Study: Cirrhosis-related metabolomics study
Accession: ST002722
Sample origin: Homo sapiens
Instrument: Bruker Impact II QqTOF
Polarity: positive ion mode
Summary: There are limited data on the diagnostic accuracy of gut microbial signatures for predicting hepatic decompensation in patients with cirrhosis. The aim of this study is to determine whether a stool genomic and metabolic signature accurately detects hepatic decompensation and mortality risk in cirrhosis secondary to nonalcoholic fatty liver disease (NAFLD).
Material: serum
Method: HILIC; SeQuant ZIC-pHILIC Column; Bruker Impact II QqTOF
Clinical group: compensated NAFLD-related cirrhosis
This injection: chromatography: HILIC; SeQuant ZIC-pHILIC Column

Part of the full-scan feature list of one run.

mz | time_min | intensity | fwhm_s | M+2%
269.248 | 0.16 | 8.3e2 | 29 | -
339.347 | 0.17 | 5.9e2 | 5 | -
329.211 | 0.19 | 9.2e2 | 65 | -
340.037 | 0.19 | 4.9e2 | 5 | -
185.117 | 0.19 | 4.4e2 | 8 | -
269.212 | 0.20 | 7.0e2 | 19 | -
168.068 | 0.20 | 5.0e2 | 5 | -
128.082 | 0.24 | 7.2e2 | 12 | -
115.087 | 0.24 | 4.7e2 | 18 | -
325.309 | 0.31 | 5.4e2 | 27 | -
227.200 | 0.32 | 5.7e2 | 10 | -
347.194 | 0.32 | 4.2e2 | 10 | -
171.101 | 0.34 | 6.7e2 | 16 | -
344.227 | 0.34 | 6.1e2 | 24 | -
172.133 | 0.34 | 4.7e2 | 17 | -
239.149 | 0.35 | 5.4e2 | 12 | -
246.207 | 0.38 | 9.1e2 | 49 | -
628.382 | 0.38 | 5.5e2 | 11 | -
185.154 | 0.38 | 5.5e2 | 12 | -
340.035 | 0.39 | 6.3e2 | 19 | -
153.066 | 0.39 | 6.1e2 | 20 | -
339.343 | 0.43 | 8.9e2 | 14 | -
343.152 | 0.43 | 3.8e2 | 8 | -
211.169 | 0.44 | 9.3e2 | 30 | -
664.457 | 0.46 | 5.8e2 | 19 | -
419.316 | 0.46 | 5.4e2 | 34 | -
199.132 | 0.46 | 4.6e2 | 8 | -
420.331 | 0.48 | 8.1e2 | 72 | -
152.081 | 0.48 | 5.9e2 | 15 | -
185.116 | 0.48 | 4.9e2 | 7 | -
137.070 | 0.48 | 4.6e2 | 16 | -
561.313 | 0.49 | 4.4e2 | 6 | -
239.148 | 0.51 | 7.6e2 | 7 | -
115.070 | 0.51 | 5.6e2 | 10 | -
199.169 | 0.51 | 5.2e2 | 10 | -
382.081 | 0.51 | 5.0e2 | 12 | -
339.343 | 0.55 | 6.5e2 | 4 | -
723.938 | 0.55 | 4.8e2 | 8 | -
119.088 | 0.56 | 6.2e2 | 35 | -
171.101 | 0.56 | 6.0e2 | 37 | -
251.986 | 0.56 | 5.4e2 | 21 | -
364.047 | 0.56 | 4.9e2 | 18 | -
251.184 | 0.58 | 7.6e2 | 6 | -
128.082 | 0.58 | 5.6e2 | 12 | -
332.287 | 0.58 | 4.2e2 | 7 | -
117.092 | 0.61 | 4.1e2 | 5 | -
426.211 | 0.61 | 4.1e2 | 11 | -
388.256 | 0.62 | 4.5e2 | 9 | -
115.071 | 0.64 | 7.0e2 | 20 | -
73.065 | 0.65 | 7.5e2 | 19 | -
682.488 | 0.66 | 6.2e2 | 14 | -
168.068 | 0.66 | 5.9e2 | 7 | -
227.200 | 0.69 | 5.6e2 | 15 | -
133.104 | 0.69 | 5.2e2 | 27 | -
360.317 | 0.69 | 5.0e2 | 10 | -
166.097 | 0.70 | 5.5e2 | 14 | -
152.082 | 0.70 | 4.8e2 | 7 | -
391.284 | 0.72 | 5.0e2 | 32 | -
239.151 | 0.72 | 4.7e2 | 4 | -
115.087 | 0.75 | 5.1e2 | 8 | -
241.216 | 0.75 | 5.9e2 | 17 | -
628.375 | 0.78 | 7.1e2 | 49 | -
124.039 | 0.78 | 6.1e2 | 17 | -
344.227 | 0.78 | 5.7e2 | 12 | -
368.065 | 0.78 | 5.5e2 | 22 | -
126.054 | 0.78 | 5.0e2 | 7 | -
382.083 | 0.78 | 4.8e2 | 10 | -
153.066 | 0.81 | 5.0e2 | 15 | -
340.145 | 0.81 | 3.9e2 | 11 | -
241.003 | 0.82 | 7.8e2 | 49 | -
283.262 | 0.83 | 7.7e2 | 38 | -
403.092 | 0.83 | 8.7e2 | 30 | -
155.106 | 0.83 | 4.7e2 | 12 | -
311.294 | 0.85 | 7.3e2 | 34 | -
210.085 | 0.89 | 7.3e2 | 10 | -
360.318 | 0.89 | 5.6e2 | 9 | -
137.070 | 0.89 | 4.0e2 | 9 | -
347.197 | 0.93 | 8.4e2 | 48 | -
251.185 | 0.93 | 5.9e2 | 20 | -
330.214 | 0.93 | 4.6e2 | 14 | -
144.102 | 0.94 | 7.7e2 | 39 | -
432.281 | 0.94 | 4.8e2 | 10 | -
621.395 | 0.95 | 6.2e2 | 14 | -
403.091 | 0.95 | 5.5e2 | 5 | -
378.085 | 0.95 | 5.5e2 | 5 | -
213.185 | 0.95 | 4.6e2 | 10 | -
152.081 | 0.98 | 8.2e2 | 25 | -
315.228 | 0.99 | 9.4e2 | 9 | -
128.071 | 0.99 | 7.6e2 | 55 | -
325.310 | 1.01 | 6.4e2 | 15 | -
199.169 | 1.01 | 4.4e2 | 13 | -
119.086 | 1.02 | 6.5e2 | 13 | -
115.087 | 1.03 | 7.7e2 | 9 | -
155.106 | 1.03 | 5.6e2 | 9 | -
316.236 | 1.03 | 3.7e2 | 7 | -
244.190 | 1.07 | 6.2e2 | 6 | -
147.112 | 1.07 | 5.8e2 | 10 | -
166.097 | 1.07 | 6.7e2 | 37 | -
239.149 | 1.07 | 6.2e2 | 9 | -
143.081 | 1.07 | 5.0e2 | 14 | -
163.075 | 1.08 | 4.9e2 | 16 | -
403.096 | 1.08 | 4.6e2 | 13 | -
123.056 | 1.09 | 7.0e2 | 7 | -
419.318 | 1.09 | 6.8e2 | 10 | -
339.343 | 1.09 | 6.0e2 | 10 | -
168.070 | 1.11 | 6.9e2 | 22 | -
211.169 | 1.11 | 6.8e2 | 11 | -
73.065 | 1.11 | 5.3e2 | 18 | -
89.060 | 1.14 | 8.9e2 | 65 | -
246.205 | 1.14 | 7.4e2 | 27 | -
115.070 | 1.14 | 6.2e2 | 16 | -
255.196 | 1.14 | 5.0e2 | 8 | -
664.461 | 1.17 | 5.6e2 | 28 | -
159.066 | 1.17 | 5.1e2 | 7 | -
725.278 | 1.18 | 2.3e3 | 10 | -
564.348 | 1.18 | 1.3e3 | 9 | -
535.329 | 1.20 | 7.5e2 | 10 | -
163.133 | 1.20 | 6.8e2 | 13 | -
481.299 | 1.25 | 2.0e3 | 8 | -
369.351 | 1.25 | 1.4e3 | 10 | -
340.215 | 1.34 | 1.4e3 | 11 | -
248.095 | 1.34 | 7.9e2 | 8 | -
578.797 | 1.34 | 7.8e2 | 6 | -
102.128 | 1.34 | 5.7e2 | 39 | -
754.365 | 1.39 | 2.0e3 | 9 | -
579.800 | 1.39 | 5.8e2 | 6 | -
253.195 | 1.39 | 5.7e2 | 12 | -
272.210 | 1.39 | 1.2e3 | 9 | -
388.254 | 1.39 | 7.8e2 | 29 | -
354.100 | 1.39 | 7.4e2 | 12 | -
484.281 | 1.44 | 1.4e3 | 12 | -
458.267 | 1.49 | 1.9e3 | 15 | -
419.257 | 1.49 | 1.8e3 | 12 | -
602.407 | 1.49 | 1.3e3 | 14 | -
155.010 | 1.49 | 1.2e3 | 12 | -
460.282 | 1.49 | 7.6e2 | 14 | -
451.291 | 1.49 | 4.7e2 | 12 | -
405.277 | 1.54 | 1.7e3 | 14 | -
408.251 | 1.54 | 1.4e3 | 12 | -
423.307 | 1.54 | 1.1e3 | 12 | -
453.273 | 1.54 | 8.9e2 | 15 | -
340.178 | 1.54 | 6.1e2 | 16 | -
396.288 | 1.58 | 1.3e3 | 15 | -
382.237 | 1.58 | 8.3e2 | 10 | -
618.402 | 1.68 | 7.9e2 | 18 | -
838.698 | 1.69 | 1.1e3 | 7 | -
821.168 | 1.69 | 1.1e3 | 10 | -
942.219 | 1.69 | 7.7e2 | 7 | -
736.676 | 1.69 | 5.4e2 | 7 | -
941.720 | 1.70 | 1.4e3 | 7 | -
616.129 | 1.70 | 1.3e3 | 12 | -
526.266 | 1.75 | 1.7e3 | 7 | -
152.071 | 1.75 | 1.3e3 | 12 | -
346.075 | 1.75 | 7.9e2 | 10 | -
641.119 | 2.04 | 2.3e3 | 15 | -
903.120 | 2.04 | 2.3e3 | 12 | -
467.373 | 2.04 | 2.1e3 | 50 | -
758.019 | 2.04 | 1.9e3 | 12 | -
733.841 | 2.09 | 2.3e3 | 23 | -
443.309 | 2.14 | 2.4e3 | 20 | -
798.554 | 2.14 | 2.3e3 | 50 | -
487.333 | 2.14 | 2.2e3 | 20 | -
889.614 | 2.14 | 2.2e3 | 17 | -
758.191 | 2.14 | 2.2e3 | 17 | -
470.335 | 2.19 | 2.1e3 | 18 | -
778.205 | 2.23 | 2.3e3 | 20 | -
773.790 | 2.28 | 2.2e3 | 35 | -
759.032 | 2.28 | 2.2e3 | 35 | -
748.276 | 2.28 | 2.1e3 | 29 | -
802.810 | 2.28 | 2.1e3 | 27 | -
317.212 | 2.28 | 2.0e3 | 18 | -
751.776 | 2.28 | 2.0e3 | 32 | -
766.037 | 2.28 | 2.0e3 | 35 | -
810.067 | 2.28 | 1.9e3 | 35 | -
777.043 | 2.28 | 1.9e3 | 35 | -
249.184 | 2.28 | 1.8e3 | 35 | -
825.073 | 2.28 | 1.7e3 | 47 | -
762.784 | 2.33 | 2.3e3 | 41 | -
479.326 | 2.33 | 2.1e3 | 18 | -
828.330 | 2.33 | 2.1e3 | 27 | -
781.293 | 2.33 | 2.0e3 | 38 | -
337.236 | 2.33 | 2.0e3 | 27 | -
769.791 | 2.33 | 1.8e3 | 35 | -
745.018 | 2.33 | 1.8e3 | 44 | -
758.785 | 2.33 | 1.7e3 | 21 | -
200.164 | 2.33 | 1.7e3 | 12 | -
831.831 | 2.33 | 1.5e3 | 35 | -
257.174 | 2.38 | 2.3e3 | 21 | -
852.553 | 2.38 | 2.3e3 | 29 | -
716.499 | 2.38 | 2.0e3 | 56 | -
824.825 | 2.38 | 1.8e3 | 27 | -
784.300 | 2.38 | 1.8e3 | 27 | -
799.310 | 2.38 | 1.8e3 | 32 | -
817.320 | 2.38 | 1.8e3 | 29 | -
864.857 | 2.38 | 1.8e3 | 29 | -
723.003 | 2.38 | 1.7e3 | 27 | -
850.094 | 2.38 | 1.6e3 | 38 | -
737.014 | 2.38 | 1.4e3 | 32 | -
552.370 | 2.43 | 2.4e3 | 15 | -
752.026 | 2.43 | 2.3e3 | 44 | -
